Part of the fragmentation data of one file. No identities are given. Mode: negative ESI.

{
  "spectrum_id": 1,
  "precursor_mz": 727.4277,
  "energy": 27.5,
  "masses": [59.0125, 171.1018, 172.1054, 253.0927, 277.2172, 278.2208, 407.1920],
  "heights": [16, 100, 5, 6, 48, 5, 3]
}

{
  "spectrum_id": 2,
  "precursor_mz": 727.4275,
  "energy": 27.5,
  "masses": [59.0125, 71.0125, 169.1226, 171.1018, 172.1050, 213.1118, 253.0934, 277.2172, 709.4156, 727.4272],
  "heights": [42, 5, 35, 90, 4, 4, 5, 31, 5, 100]
}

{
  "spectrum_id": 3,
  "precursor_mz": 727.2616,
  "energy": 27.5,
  "masses": [259.0246, 275.0192, 287.0198, 288.0274, 315.0148, 316.0223, 317.0303, 435.0567, 436.0645, 727.2604],
  "heights": [28, 12, 46, 53, 28, 28, 11, 72, 100, 52]
}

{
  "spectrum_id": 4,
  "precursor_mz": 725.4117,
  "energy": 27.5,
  "masses": [59.0125, 71.0125, 101.0233, 185.1175, 186.1217, 211.1331, 253.0926, 277.2172, 295.2283, 725.4111],
  "heights": [4, 5, 5, 100, 4, 7, 5, 36, 5, 80]
}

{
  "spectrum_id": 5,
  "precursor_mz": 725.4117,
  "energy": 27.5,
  "masses": [59.0125, 71.0125, 101.0233, 185.1175, 186.1217, 211.1331, 253.0926, 277.2172, 295.2283, 725.4111],
  "heights": [4, 5, 5, 100, 4, 7, 5, 36, 5, 80]
}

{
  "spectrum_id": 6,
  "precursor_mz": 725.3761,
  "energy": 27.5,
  "masses": [59.0125, 195.1384, 197.1177, 205.1227, 223.1335, 224.1368, 253.0927, 291.1966, 309.2073, 459.2234],
  "heights": [14, 10, 32, 10, 100, 7, 8, 5, 11, 14]
}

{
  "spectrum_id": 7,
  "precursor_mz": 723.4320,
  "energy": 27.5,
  "masses": [59.0125, 183.1382, 209.1177, 211.1333, 212.1367, 253.0926, 277.2171, 293.2121, 294.2157, 447.2241],
  "heights": [4, 6, 15, 100, 6, 13, 8, 58, 5, 4]
}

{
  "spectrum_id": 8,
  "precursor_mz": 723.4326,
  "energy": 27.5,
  "masses": [183.1384, 195.1385, 209.1178, 211.1335, 212.1370, 253.0928, 277.2175, 293.2124, 294.2158, 447.2240],
  "heights": [7, 5, 10, 100, 5, 12, 5, 52, 4, 4]
}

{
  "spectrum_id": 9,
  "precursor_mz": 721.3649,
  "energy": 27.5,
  "masses": [59.0125, 61.9870, 71.0126, 89.0231, 101.0232, 209.1175, 235.0819, 263.2014, 397.1347, 415.1448],
  "heights": [35, 18, 29, 28, 21, 17, 12, 67, 100, 28]
}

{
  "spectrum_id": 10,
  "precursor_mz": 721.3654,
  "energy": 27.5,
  "masses": [59.0125, 61.9871, 71.0126, 89.0231, 101.0232, 113.0233, 291.1965, 323.2227, 397.1349, 415.1457],
  "heights": [32, 25, 26, 25, 22, 12, 47, 100, 60, 34]
}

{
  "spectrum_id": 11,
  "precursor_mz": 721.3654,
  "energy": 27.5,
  "masses": [59.0125, 71.0125, 89.0232, 101.0232, 113.0233, 291.1965, 323.2226, 324.2259, 397.1348, 415.1454],
  "heights": [35, 28, 27, 20, 10, 54, 100, 9, 59, 34]
}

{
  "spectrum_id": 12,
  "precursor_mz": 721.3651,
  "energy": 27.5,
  "masses": [93.0333, 99.0075, 137.0234, 181.1227, 207.1021, 209.1177, 225.1127, 243.1233, 689.3394, 690.3438],
  "heights": [23, 17, 59, 18, 26, 43, 38, 22, 100, 19]
}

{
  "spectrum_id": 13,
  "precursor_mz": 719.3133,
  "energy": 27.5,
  "masses": [57.0332, 61.9870, 67.0176, 87.0075, 111.0076, 112.0110, 173.0083, 719.3098],
  "heights": [2, 2, 3, 7, 100, 2, 11, 2]
}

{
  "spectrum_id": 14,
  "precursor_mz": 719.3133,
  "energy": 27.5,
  "masses": [59.0125, 61.9870, 71.0125, 87.0075, 111.0076, 173.0083, 195.1384, 253.0926, 293.2122, 294.2159],
  "heights": [7, 13, 5, 9, 100, 11, 7, 34, 81, 7]
}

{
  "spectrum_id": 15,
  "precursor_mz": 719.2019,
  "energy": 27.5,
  "masses": [70.8981, 70.9015, 71.0124, 117.8592, 202.9521, 341.1102, 377.0844, 434.8300, 521.6580],
  "heights": [17, 17, 12, 9, 8, 25, 100, 9, 10]
}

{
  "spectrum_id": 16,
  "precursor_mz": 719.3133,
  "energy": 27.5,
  "masses": [59.0125, 61.9870, 71.0125, 87.0075, 111.0076, 173.0083, 195.1384, 253.0926, 293.2122, 294.2159],
  "heights": [7, 13, 5, 9, 100, 11, 7, 34, 81, 7]
}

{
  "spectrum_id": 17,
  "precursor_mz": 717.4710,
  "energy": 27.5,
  "masses": [151.8713, 184.9198, 221.7570, 239.1254, 246.1716, 255.2329, 289.7027, 291.2739, 319.1943, 428.8293],
  "heights": [70, 68, 65, 78, 75, 100, 69, 72, 72, 78]
}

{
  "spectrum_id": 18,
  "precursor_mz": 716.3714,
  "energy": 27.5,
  "masses": [61.9870],
  "heights": [100]
}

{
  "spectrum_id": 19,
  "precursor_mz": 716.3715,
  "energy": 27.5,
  "masses": [61.9870],
  "heights": [100]
}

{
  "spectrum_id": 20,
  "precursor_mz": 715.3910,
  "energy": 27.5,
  "masses": [97.0647, 123.0807, 125.0961, 171.1019, 187.0968, 291.1966, 301.0353, 309.2071, 423.1873, 715.3912],
  "heights": [18, 10, 100, 7, 64, 22, 8, 16, 16, 95]
}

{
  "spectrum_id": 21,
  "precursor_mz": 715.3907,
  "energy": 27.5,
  "masses": [59.0125, 71.0125, 97.0646, 123.0804, 125.0961, 187.0967, 291.1961, 309.2068, 423.1874, 715.3907],
  "heights": [7, 5, 13, 5, 100, 74, 6, 7, 21, 95]
}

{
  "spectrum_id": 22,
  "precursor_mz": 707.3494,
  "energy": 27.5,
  "masses": [59.0125, 71.0125, 89.0232, 101.0232, 291.1966, 309.2071, 310.2105, 397.1349, 415.1456, 707.3505],
  "heights": [19, 14, 14, 10, 30, 100, 9, 21, 18, 14]
}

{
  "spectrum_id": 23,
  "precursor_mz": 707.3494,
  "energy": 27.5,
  "masses": [59.0125, 71.0125, 89.0232, 101.0232, 291.1967, 309.2071, 310.2105, 397.1348, 415.1453, 707.3491],
  "heights": [20, 13, 13, 11, 25, 100, 9, 22, 22, 13]
}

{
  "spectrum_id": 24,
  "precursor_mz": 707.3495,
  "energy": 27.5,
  "masses": [59.0125, 71.0126, 89.0232, 97.0283, 101.0232, 197.1177, 291.1966, 309.2070, 397.1348, 415.1456],
  "heights": [28, 22, 20, 9, 16, 11, 43, 100, 33, 32]
}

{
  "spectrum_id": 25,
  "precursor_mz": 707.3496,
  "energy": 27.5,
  "masses": [59.0125, 71.0126, 89.0232, 101.0232, 291.1967, 309.2072, 310.2107, 397.1352, 415.1462, 707.3528],
  "heights": [24, 17, 17, 12, 27, 100, 9, 22, 20, 17]
}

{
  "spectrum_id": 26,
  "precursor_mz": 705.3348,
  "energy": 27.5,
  "masses": [59.0125, 71.0126, 89.0232, 101.0232, 209.1179, 245.1909, 289.1810, 307.1916, 397.1349, 415.1457],
  "heights": [46, 41, 40, 32, 32, 19, 84, 100, 45, 40]
}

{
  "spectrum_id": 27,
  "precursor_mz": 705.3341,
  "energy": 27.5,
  "masses": [59.0125, 71.0125, 89.0232, 101.0232, 245.1907, 289.1809, 290.1841, 307.1913, 397.1349, 415.1455],
  "heights": [21, 18, 19, 16, 11, 100, 9, 29, 35, 26]
}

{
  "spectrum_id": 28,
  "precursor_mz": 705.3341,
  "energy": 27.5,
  "masses": [59.0125, 71.0125, 89.0232, 101.0232, 209.1177, 245.1908, 289.1810, 307.1914, 397.1348, 415.1456],
  "heights": [49, 38, 40, 29, 26, 19, 82, 100, 46, 40]
}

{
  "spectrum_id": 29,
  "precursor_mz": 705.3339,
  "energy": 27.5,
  "masses": [59.0125, 71.0125, 89.0231, 101.0232, 109.0647, 283.0247, 289.1809, 290.1848, 397.1347, 415.1455],
  "heights": [22, 15, 15, 12, 9, 31, 100, 9, 31, 23]
}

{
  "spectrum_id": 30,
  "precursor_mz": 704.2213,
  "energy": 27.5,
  "masses": [59.0125, 61.9870, 558.1913],
  "heights": [6, 100, 3]
}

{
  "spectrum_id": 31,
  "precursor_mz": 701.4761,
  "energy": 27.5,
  "masses": [78.9578, 110.9841, 152.9949, 195.1382, 255.2327, 256.2360, 277.2173, 295.2277, 296.2312, 701.4762],
  "heights": [31, 14, 11, 16, 93, 10, 15, 100, 10, 40]
}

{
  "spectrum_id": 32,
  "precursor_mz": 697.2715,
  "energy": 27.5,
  "masses": [85.0281, 108.0206, 109.0288, 152.0106, 153.0184, 163.0393, 175.0392, 429.1035, 447.1131, 697.2711],
  "heights": [3, 55, 10, 100, 5, 4, 2, 12, 4, 86]
}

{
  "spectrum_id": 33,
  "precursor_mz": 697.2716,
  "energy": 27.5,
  "masses": [99.0440, 108.0206, 109.0286, 152.0106, 153.0173, 429.1026, 447.1140, 529.1566, 679.2625, 697.2713],
  "heights": [8, 57, 9, 100, 6, 11, 9, 16, 9, 49]
}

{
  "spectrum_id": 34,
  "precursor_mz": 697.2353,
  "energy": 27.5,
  "masses": [59.0125, 71.0125, 108.0206, 109.0287, 152.0106, 153.0174, 163.0392, 429.1034, 447.1144, 697.2349],
  "heights": [7, 5, 57, 12, 100, 6, 5, 6, 36, 74]
}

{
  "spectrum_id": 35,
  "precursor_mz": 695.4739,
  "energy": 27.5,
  "masses": [151.0757, 152.0835, 165.1275, 209.1541, 247.2063, 291.1967, 292.2003, 309.1705, 309.2070, 310.2101],
  "heights": [13, 7, 5, 19, 6, 57, 7, 35, 100, 10]
}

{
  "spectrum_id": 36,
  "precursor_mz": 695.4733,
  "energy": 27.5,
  "masses": [59.0125, 97.0284, 111.0805, 165.1278, 171.1019, 197.1173, 209.1181, 291.1966, 309.2069, 310.2115],
  "heights": [9, 8, 7, 6, 7, 30, 10, 45, 100, 8]
}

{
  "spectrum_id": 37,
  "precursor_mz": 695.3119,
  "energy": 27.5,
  "masses": [59.0125, 78.9578, 695.3113],
  "heights": [100, 12, 53]
}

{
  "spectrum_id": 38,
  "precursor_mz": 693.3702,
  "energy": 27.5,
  "masses": [59.0125, 71.0125, 89.0232, 101.0232, 195.1384, 277.2173, 295.2278, 296.2314, 397.1349, 415.1457],
  "heights": [15, 11, 11, 9, 14, 11, 100, 8, 18, 19]
}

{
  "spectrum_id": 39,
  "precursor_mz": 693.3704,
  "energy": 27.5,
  "masses": [59.0125, 71.0125, 89.0232, 101.0232, 195.1384, 277.2173, 295.2278, 296.2313, 397.1350, 415.1457],
  "heights": [16, 14, 11, 9, 13, 12, 100, 9, 21, 21]
}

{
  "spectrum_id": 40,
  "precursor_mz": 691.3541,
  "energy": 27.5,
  "masses": [59.0125, 71.0125, 89.0232, 101.0232, 113.0233, 113.0961, 293.2123, 294.2156, 397.1349, 415.1458],
  "heights": [25, 24, 21, 17, 8, 14, 100, 11, 47, 28]
}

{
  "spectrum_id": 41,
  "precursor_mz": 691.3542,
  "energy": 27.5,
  "masses": [59.0125, 71.0125, 89.0232, 101.0234, 195.1382, 223.1331, 293.2122, 294.2155, 397.1348, 415.1454],
  "heights": [16, 12, 11, 8, 7, 5, 100, 10, 22, 24]
}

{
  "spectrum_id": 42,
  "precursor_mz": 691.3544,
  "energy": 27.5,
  "masses": [59.0125, 71.0126, 89.0232, 101.0233, 195.1385, 223.1334, 293.2122, 294.2158, 397.1349, 415.1458],
  "heights": [21, 15, 11, 11, 8, 6, 100, 9, 20, 22]
}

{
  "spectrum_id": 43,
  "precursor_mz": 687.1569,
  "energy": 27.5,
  "masses": [211.0393, 227.0348, 255.0294, 283.0247, 284.0281, 325.0353, 403.0665, 405.0610, 525.1036, 526.1069],
  "heights": [3, 4, 9, 100, 7, 5, 21, 4, 49, 7]
}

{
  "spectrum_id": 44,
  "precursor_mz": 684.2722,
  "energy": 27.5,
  "masses": [61.9870, 283.0244],
  "heights": [100, 2]
}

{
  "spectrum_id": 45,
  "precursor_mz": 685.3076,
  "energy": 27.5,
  "masses": [59.0126, 71.0124, 579.2827, 597.2916, 607.2756, 625.2852, 637.2867, 649.2862, 667.2968, 685.3060],
  "heights": [26, 23, 20, 38, 100, 21, 53, 29, 51, 56]
}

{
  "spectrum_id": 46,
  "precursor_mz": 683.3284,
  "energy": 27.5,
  "masses": [59.0126, 69.0333, 71.0126, 101.0237, 179.1070, 195.1385, 197.1176, 205.1231, 223.1335, 683.3283],
  "heights": [7, 5, 5, 4, 10, 8, 60, 5, 26, 100]
}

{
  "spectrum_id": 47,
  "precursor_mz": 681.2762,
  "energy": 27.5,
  "masses": [85.0282, 108.0205, 109.0288, 152.0106, 153.0179, 163.0393, 251.1649, 429.1035, 447.1150, 681.2762],
  "heights": [2, 50, 8, 100, 5, 3, 6, 11, 4, 83]
}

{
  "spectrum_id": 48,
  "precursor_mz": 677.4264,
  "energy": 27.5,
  "masses": [61.9870, 71.0125, 78.9578, 116.9275, 211.1338, 220.1464, 221.1541, 222.1574, 236.1050, 293.1758],
  "heights": [13, 8, 10, 6, 9, 45, 100, 8, 88, 69]
}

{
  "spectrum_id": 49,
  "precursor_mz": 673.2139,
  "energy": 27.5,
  "masses": [59.0125, 61.9870, 255.0297, 269.1392, 283.0246, 284.0283, 301.0351, 325.0355, 403.0667, 673.2133],
  "heights": [8, 4, 6, 9, 100, 8, 6, 4, 38, 33]
}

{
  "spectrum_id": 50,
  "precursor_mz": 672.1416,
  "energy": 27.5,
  "masses": [75.0074, 151.0022, 178.9975, 191.2051, 255.0302, 271.0245, 300.0274, 301.0346, 609.1459, 610.1473],
  "heights": [5, 8, 4, 4, 19, 39, 79, 39, 100, 14]
}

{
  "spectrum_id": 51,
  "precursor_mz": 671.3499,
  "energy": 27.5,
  "masses": [59.0125, 71.0125, 72.9918, 152.0105, 303.2176, 447.2609, 465.2702, 579.3020, 580.3053, 597.3122],
  "heights": [9, 14, 18, 10, 31, 7, 27, 100, 15, 42]
}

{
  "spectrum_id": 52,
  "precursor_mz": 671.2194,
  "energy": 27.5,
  "masses": [59.0125, 108.0205, 109.0285, 152.0106, 153.0181, 163.0390, 429.1046, 447.1140, 627.2277, 671.2194],
  "heights": [10, 50, 8, 93, 5, 4, 9, 7, 5, 100]
}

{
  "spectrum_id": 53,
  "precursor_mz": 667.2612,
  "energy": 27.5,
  "masses": [59.0125, 71.0126, 101.0233, 137.0236, 161.0232, 189.0546, 445.1860, 505.2079, 506.2109, 623.3297],
  "heights": [80, 8, 6, 6, 5, 6, 10, 100, 20, 6]
}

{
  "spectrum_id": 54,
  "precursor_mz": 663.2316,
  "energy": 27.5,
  "masses": [71.0125, 73.0282, 99.9246, 116.9275, 117.0183, 117.9275, 309.2076, 310.2103, 311.2150, 547.3035],
  "heights": [12, 6, 10, 100, 12, 5, 7, 8, 6, 7]
}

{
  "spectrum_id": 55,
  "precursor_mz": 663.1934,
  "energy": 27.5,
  "masses": [93.0333, 137.0234, 138.0268, 148.0520, 163.0757, 619.2025],
  "heights": [35, 100, 4, 4, 2, 2]
}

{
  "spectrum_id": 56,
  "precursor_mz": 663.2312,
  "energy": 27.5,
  "masses": [116.9274, 117.0182, 243.0295, 271.0247, 272.0324, 287.0204, 299.0196, 543.1873, 573.1977, 663.2289],
  "heights": [99, 14, 20, 40, 100, 12, 10, 39, 11, 78]
}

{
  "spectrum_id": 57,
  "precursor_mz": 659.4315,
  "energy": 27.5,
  "masses": [59.0125, 78.9578, 152.9955],
  "heights": [100, 7, 3]
}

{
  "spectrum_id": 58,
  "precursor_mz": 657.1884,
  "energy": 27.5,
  "masses": [71.0124, 108.0205, 109.0286, 152.0106, 153.0185, 315.0721, 316.0750],
  "heights": [2, 48, 15, 50, 22, 100, 7]
}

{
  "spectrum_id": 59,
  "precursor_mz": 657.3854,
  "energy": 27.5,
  "masses": [136.0520, 149.0599, 150.0677, 165.0913, 209.1179, 211.1335, 329.2334, 449.3273, 495.3303, 657.3856],
  "heights": [39, 8, 5, 17, 11, 14, 6, 16, 29, 100]
}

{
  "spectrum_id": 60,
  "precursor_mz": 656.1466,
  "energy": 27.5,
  "masses": [61.9870, 129.0183, 227.0346, 229.0500, 255.0298, 284.0327, 285.0402, 286.0438, 593.1511, 594.1550],
  "heights": [19, 27, 21, 7, 35, 51, 63, 6, 100, 18]
}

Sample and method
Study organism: Bombax ceiba
Acquired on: Q Exactive
Dataset: Reference metabolome of Bombax ceiba, several tissues, redundant spectra removed
